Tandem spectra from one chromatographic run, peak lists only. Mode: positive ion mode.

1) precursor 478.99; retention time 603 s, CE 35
m/e rel_int
438.00 100
439.05 17
454.85 3
455.53 12
456.60 3

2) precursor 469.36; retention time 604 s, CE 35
m/e rel_int
235.22 100
297.14 27
423.60 18
424.87 63
427.91 23
428.84 41
434.01 32
451.00 26
451.93 25
452.99 17

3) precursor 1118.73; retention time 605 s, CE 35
m/e rel_int
880.79 4
907.27 4
939.55 6
1072.59 5
1073.56 4
1083.52 4
1098.67 9
1099.66 7
1100.82 9
1101.44 100

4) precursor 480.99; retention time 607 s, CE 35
m/e rel_int
437.98 14
438.98 15
439.97 100
441.03 18
455.58 3
456.81 6
457.60 14
458.61 3
463.14 4

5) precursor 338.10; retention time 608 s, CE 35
m/e rel_int
146.15 3
191.07 5
192.08 15
209.03 100
210.17 8
233.08 7
291.06 3
302.11 3
320.09 7
321.17 2

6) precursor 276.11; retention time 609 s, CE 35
m/e rel_int
180.17 9
196.12 7
198.15 8
208.03 16
226.14 8
230.13 100
231.17 11
240.13 10
244.12 8
258.15 16

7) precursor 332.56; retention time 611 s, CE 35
m/e rel_int
123.06 100
124.09 6
136.17 5
169.19 6
170.08 15
232.19 7
287.18 27
288.13 5
314.10 17
315.17 9

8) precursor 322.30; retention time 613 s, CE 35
m/e rel_int
193.06 100
201.12 53
249.02 40
261.15 28
275.00 33
276.99 57
281.00 33
303.05 71
304.05 42
305.05 32

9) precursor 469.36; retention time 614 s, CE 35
m/e rel_int
235.18 78
423.88 27
424.99 18
428.03 23
428.92 34
431.90 42
433.21 43
433.95 100
450.92 36
451.81 33

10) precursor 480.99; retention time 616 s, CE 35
m/e rel_int
437.97 23
439.05 13
440.00 100
441.03 16
455.24 3
456.21 4
457.00 4
457.68 14

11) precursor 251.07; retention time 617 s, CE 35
m/e rel_int
114.94 11
115.96 9
122.00 26
173.02 17
174.00 38
174.98 5
207.08 100
231.99 6
233.01 5
234.05 7

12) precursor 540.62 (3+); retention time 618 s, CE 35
m/e rel_int
482.20 3
491.56 19
497.96 11
509.72 14
525.54 7
526.21 5
582.81 5
680.00 10
736.34 100
737.07 93

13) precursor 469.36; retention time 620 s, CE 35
m/e rel_int
235.18 90
423.96 19
425.01 32
428.00 18
428.84 26
432.07 37
433.99 100
450.97 44
452.24 25
453.07 20

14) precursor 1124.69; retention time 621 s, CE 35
m/e rel_int
994.58 8
995.54 4
1065.56 100
1066.64 62
1067.67 20
1068.58 5
1095.66 4
1105.70 22
1106.68 17
1107.68 6

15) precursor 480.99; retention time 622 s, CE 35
m/e rel_int
438.00 24
438.98 13
440.00 100
440.98 15
455.51 4
456.81 4
457.64 13

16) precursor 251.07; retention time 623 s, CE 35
m/e rel_int
115.00 9
116.03 11
122.04 66
130.18 6
173.02 13
174.06 46
207.12 100
231.92 5
233.00 5
234.05 16

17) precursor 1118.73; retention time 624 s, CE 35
m/e rel_int
610.52 4
858.60 2
866.89 3
924.93 2
957.95 4
1018.23 3
1038.61 5
1068.68 3
1080.58 3
1101.47 100

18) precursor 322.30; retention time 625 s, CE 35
m/e rel_int
176.21 11
193.05 100
249.06 20
275.04 10
277.09 43
279.98 14
281.08 23
303.04 20
304.00 16
305.01 15

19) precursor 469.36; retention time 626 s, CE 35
m/e rel_int
235.21 100
422.98 26
423.91 19
425.04 31
428.94 43
432.98 19
434.00 39
451.07 68
451.97 35
453.08 39

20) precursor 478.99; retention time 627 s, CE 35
m/e rel_int
437.93 100
438.92 20
455.58 14

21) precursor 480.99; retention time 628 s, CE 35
m/e rel_int
437.98 37
438.96 14
439.93 100
440.93 16
455.63 6
456.78 4
457.57 13
458.56 2

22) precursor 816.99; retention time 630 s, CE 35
m/e rel_int
343.91 9
345.95 16
437.92 46
438.93 11
439.98 100
440.98 15
441.96 40
457.64 15
533.95 17
619.12 9

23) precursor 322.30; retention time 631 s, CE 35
m/e rel_int
176.08 13
193.01 100
249.01 20
277.05 36
280.02 14
281.04 13
301.11 10
303.04 19
304.04 16
305.03 16

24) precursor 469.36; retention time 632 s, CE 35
m/e rel_int
235.23 70
277.01 18
297.14 16
365.11 20
424.17 15
425.02 22
429.07 19
450.98 100
451.87 23
452.87 50

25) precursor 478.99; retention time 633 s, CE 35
m/e rel_int
437.95 100
438.93 17
454.87 4
455.63 13

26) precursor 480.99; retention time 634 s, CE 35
m/e rel_int
438.00 28
438.98 12
439.98 100
441.06 16
455.57 4
456.85 7
457.65 12
458.69 2

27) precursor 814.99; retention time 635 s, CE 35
m/e rel_int
242.21 11
343.99 20
346.06 17
437.95 100
438.93 17
440.01 94
441.07 11
442.02 20
532.00 15
534.01 14

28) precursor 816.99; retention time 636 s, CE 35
m/e rel_int
242.10 9
343.97 9
346.11 21
437.96 48
439.29 15
440.00 100
441.03 18
441.95 39
533.89 19
619.10 7

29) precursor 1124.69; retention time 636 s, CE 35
m/e rel_int
994.65 7
995.67 4
1065.59 100
1066.66 66
1067.64 23
1068.65 5
1095.66 3
1105.71 23
1106.72 13
1107.71 5

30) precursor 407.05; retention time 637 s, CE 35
m/e rel_int
215.04 100
301.03 3
371.02 3
388.18 2
388.98 17
390.01 4

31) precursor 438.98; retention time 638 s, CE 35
m/e rel_int
305.19 3
332.95 9
376.92 6
393.95 76
395.01 9
402.92 9
420.21 10
420.92 100
421.90 14

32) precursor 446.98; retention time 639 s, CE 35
m/e rel_int
210.02 4
250.92 4
312.96 16
322.90 4
340.95 9
356.92 7
384.87 10
410.94 8
428.82 100
429.90 12

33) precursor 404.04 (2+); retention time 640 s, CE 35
m/e rel_int
308.02 100
387.26 3

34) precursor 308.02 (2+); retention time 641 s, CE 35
m/e rel_int
146.94 2
175.01 12
192.92 7
212.08 100
213.17 2
266.00 2
280.01 3
291.11 2
422.99 33
423.99 4

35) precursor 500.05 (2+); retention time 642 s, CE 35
m/e rel_int
307.93 50
324.04 3
369.05 2
403.72 100

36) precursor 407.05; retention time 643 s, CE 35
m/e rel_int
215.08 100
388.89 3

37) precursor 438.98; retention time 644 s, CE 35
m/e rel_int
305.02 3
315.00 2
332.91 7
376.79 5
393.97 83
395.07 9
402.92 10
420.12 11
420.87 100
421.88 15

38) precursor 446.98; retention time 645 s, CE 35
m/e rel_int
210.00 5
250.96 3
278.94 3
312.92 14
340.97 9
356.80 8
384.86 13
410.95 8
428.83 100
429.82 11

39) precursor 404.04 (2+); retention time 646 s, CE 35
m/e rel_int
308.04 100

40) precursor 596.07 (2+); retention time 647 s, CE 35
m/e rel_int
307.94 34
383.30 11
397.19 14
403.65 100
419.24 41
434.06 29
498.68 12
499.67 30
568.63 15
578.18 10

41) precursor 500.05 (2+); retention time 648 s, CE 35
m/e rel_int
307.99 53
403.71 100

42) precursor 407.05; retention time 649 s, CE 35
m/e rel_int
215.01 100
388.97 3

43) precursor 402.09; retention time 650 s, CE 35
m/e rel_int
202.24 27
227.29 26
268.89 30
271.02 30
297.07 27
355.94 31
357.61 29
383.04 100
384.06 34
384.92 58

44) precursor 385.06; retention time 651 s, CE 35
m/e rel_int
129.04 14
156.89 9
174.94 39
192.98 100
222.12 9
295.07 33
316.01 16
336.89 11
365.97 10
366.99 16

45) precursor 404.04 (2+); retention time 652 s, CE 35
m/e rel_int
308.01 100

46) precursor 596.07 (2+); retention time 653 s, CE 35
m/e rel_int
307.98 78
375.25 14
403.64 100
404.37 23
419.13 32
434.31 35
499.27 14
499.88 43
545.31 14
578.52 34

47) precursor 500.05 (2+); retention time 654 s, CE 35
m/e rel_int
307.97 58
403.72 100

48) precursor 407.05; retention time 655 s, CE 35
m/e rel_int
215.06 100

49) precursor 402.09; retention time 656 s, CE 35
m/e rel_int
202.35 19
256.42 29
287.10 26
296.98 35
357.20 21
358.79 65
360.01 67
383.00 86
383.91 52
384.84 100

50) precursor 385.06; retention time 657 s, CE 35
m/e rel_int
128.95 15
147.10 13
156.98 8
175.02 28
192.99 100
222.26 5
295.01 15
315.82 18
366.05 13
367.00 12

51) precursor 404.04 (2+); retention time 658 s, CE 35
m/e rel_int
308.02 100

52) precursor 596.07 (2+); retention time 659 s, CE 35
m/e rel_int
196.67 10
308.05 42
384.29 9
397.22 13
403.83 100
419.25 27
434.16 24
499.67 25
500.54 9
578.13 12

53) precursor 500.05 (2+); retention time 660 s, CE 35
m/e rel_int
308.01 53
403.70 100

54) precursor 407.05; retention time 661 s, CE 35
m/e rel_int
215.03 100
388.97 4

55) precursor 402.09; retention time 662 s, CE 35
m/e rel_int
271.22 24
305.10 27
306.11 40
355.11 31
358.03 27
359.02 26
360.06 23
383.04 100
383.97 39
384.95 77

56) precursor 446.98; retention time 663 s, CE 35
m/e rel_int
210.06 5
250.92 4
312.95 14
322.88 3
340.88 9
356.89 7
384.88 11
410.88 7
428.86 100
429.81 9

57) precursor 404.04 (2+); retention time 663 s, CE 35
m/e rel_int
308.06 100

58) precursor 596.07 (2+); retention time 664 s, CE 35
m/e rel_int
307.95 43
383.15 20
397.25 20
402.97 25
403.84 100
419.26 82
434.26 39
435.35 25
499.14 37
499.85 76

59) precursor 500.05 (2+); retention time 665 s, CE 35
m/e rel_int
308.01 49
403.70 100

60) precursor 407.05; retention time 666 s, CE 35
m/e rel_int
215.00 100
388.98 3

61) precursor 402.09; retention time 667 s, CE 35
m/e rel_int
305.07 16
305.85 21
313.07 20
340.39 24
358.54 51
359.92 18
360.82 41
382.98 100
383.97 55
384.95 57

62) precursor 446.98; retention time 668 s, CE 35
m/e rel_int
209.99 5
250.95 3
312.97 15
322.93 4
340.90 9
356.93 9
384.85 11
410.90 8
428.80 100
429.86 12

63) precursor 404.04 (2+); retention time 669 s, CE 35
m/e rel_int
308.01 100

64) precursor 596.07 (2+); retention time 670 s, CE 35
m/e rel_int
205.12 38
308.07 34
403.64 97
419.07 83
434.24 35
499.72 100
576.71 28
577.91 31
578.98 32
802.58 28

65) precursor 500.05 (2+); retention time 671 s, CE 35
m/e rel_int
307.98 51
369.01 3
403.70 100

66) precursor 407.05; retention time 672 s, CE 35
m/e rel_int
215.03 100
388.97 8

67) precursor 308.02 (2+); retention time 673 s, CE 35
m/e rel_int
174.90 14
192.94 10
212.13 100
244.04 2
280.07 3
422.97 34
424.02 5

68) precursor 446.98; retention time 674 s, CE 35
m/e rel_int
209.99 4
250.85 4
312.97 14
322.96 3
340.93 8
356.88 7
384.81 12
410.97 8
428.78 100
429.78 10

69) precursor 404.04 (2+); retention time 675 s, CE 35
m/e rel_int
308.01 100
387.15 2

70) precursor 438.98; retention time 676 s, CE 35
m/e rel_int
304.94 3
314.79 2
333.00 7
376.81 4
393.93 68
394.96 11
402.97 10
419.87 7
420.90 100
421.92 12

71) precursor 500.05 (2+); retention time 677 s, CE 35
m/e rel_int
205.10 6
307.93 55
308.63 3
324.16 8
369.07 6
403.71 100
480.11 2
481.04 2

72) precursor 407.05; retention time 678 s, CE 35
m/e rel_int
215.06 100
388.93 10

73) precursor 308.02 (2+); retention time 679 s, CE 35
m/e rel_int
146.99 2
174.94 13
192.93 9
212.11 100
213.08 3
244.16 3
280.11 4
423.02 33
423.95 5

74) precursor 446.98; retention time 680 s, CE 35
m/e rel_int
209.96 4
251.02 4
312.91 15
322.90 5
340.99 9
356.83 8
384.90 11
410.93 8
428.86 100
429.94 10

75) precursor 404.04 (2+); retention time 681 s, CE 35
m/e rel_int
308.05 100
387.07 3

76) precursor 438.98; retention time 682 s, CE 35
m/e rel_int
305.05 3
333.00 9
376.87 6
393.90 67
394.94 11
402.90 9
404.08 2
420.09 10
420.88 100
421.91 14

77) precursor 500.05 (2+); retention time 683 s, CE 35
m/e rel_int
307.96 52
324.14 4
369.18 3
403.75 100

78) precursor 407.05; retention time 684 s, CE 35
m/e rel_int
215.02 100
388.92 4

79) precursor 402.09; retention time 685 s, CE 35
m/e rel_int
240.29 32
304.80 38
313.01 20
357.47 27
358.20 23
358.98 28
360.04 23
383.00 100
383.85 22
384.81 33

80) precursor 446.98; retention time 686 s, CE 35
m/e rel_int
209.93 5
251.07 3
312.90 16
322.85 4
341.01 9
356.86 9
384.94 10
410.96 9
428.85 100
429.93 12

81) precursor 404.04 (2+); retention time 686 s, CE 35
m/e rel_int
308.01 100
308.77 8

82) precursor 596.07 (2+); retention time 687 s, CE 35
m/e rel_int
383.36 30
402.91 26
403.76 96
419.12 89
434.35 37
435.24 21
498.65 26
499.81 100
579.10 24
817.41 30

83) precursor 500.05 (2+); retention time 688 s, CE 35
m/e rel_int
308.03 56
324.16 2
403.77 100

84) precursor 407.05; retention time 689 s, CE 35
m/e rel_int
215.00 100

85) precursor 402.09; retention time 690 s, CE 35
m/e rel_int
202.20 39
240.11 37
296.98 50
341.24 33
357.28 55
358.38 40
367.03 41
383.06 84
383.89 32
384.99 100

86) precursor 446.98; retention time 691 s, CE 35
m/e rel_int
210.03 4
279.04 4
312.95 16
322.88 4
341.00 10
356.90 10
384.87 11
411.01 7
428.88 100
429.85 12

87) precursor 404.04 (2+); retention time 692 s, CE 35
m/e rel_int
308.03 100

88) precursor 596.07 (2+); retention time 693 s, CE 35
m/e rel_int
307.98 43
383.30 15
403.60 100
419.07 48
434.30 39
499.44 75
561.93 14
576.71 13
577.44 27
578.34 18

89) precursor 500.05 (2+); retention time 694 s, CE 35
m/e rel_int
307.91 52
324.18 2
403.76 100

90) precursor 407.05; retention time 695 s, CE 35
m/e rel_int
215.04 100
388.98 4

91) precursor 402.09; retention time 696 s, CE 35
m/e rel_int
210.01 9
240.25 100
252.20 15
265.12 19
296.96 16
306.21 10
358.36 27
359.36 9
383.37 10
385.03 33

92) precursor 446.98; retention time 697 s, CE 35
m/e rel_int
209.90 4
250.92 3
312.97 14
322.97 2
340.97 9
356.99 9
384.82 10
410.86 8
428.81 100
429.85 12

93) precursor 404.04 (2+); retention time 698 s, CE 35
m/e rel_int
307.98 100
308.60 7

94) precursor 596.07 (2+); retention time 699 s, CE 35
m/e rel_int
383.23 39
403.11 41
403.96 45
419.05 100
420.21 25
434.23 66
435.48 35
498.14 24
500.08 37
578.88 33

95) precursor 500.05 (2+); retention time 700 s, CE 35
m/e rel_int
307.98 49
324.07 3
369.07 3
403.72 100

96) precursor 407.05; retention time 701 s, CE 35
m/e rel_int
215.03 100
388.87 3

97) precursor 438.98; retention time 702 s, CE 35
m/e rel_int
304.92 4
332.92 8
376.80 5
393.94 72
394.88 10
402.95 12
403.96 2
419.80 4
420.85 100
421.97 15

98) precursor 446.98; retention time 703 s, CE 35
m/e rel_int
209.94 4
251.00 3
312.90 13
322.88 5
340.96 11
356.92 8
384.84 12
410.81 7
428.81 100
429.84 9

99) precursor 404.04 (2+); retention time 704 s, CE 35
m/e rel_int
240.15 4
307.99 100
387.18 4

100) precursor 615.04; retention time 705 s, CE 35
m/e rel_int
404.92 10
422.98 100
424.00 7

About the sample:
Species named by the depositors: Lotus japonicus
Instrument: LTQ-FT (Thermo Fisher Scientific)
Sample: tissue: leaf; organism: Lotus japonicus; ecotype: MG-20
Project: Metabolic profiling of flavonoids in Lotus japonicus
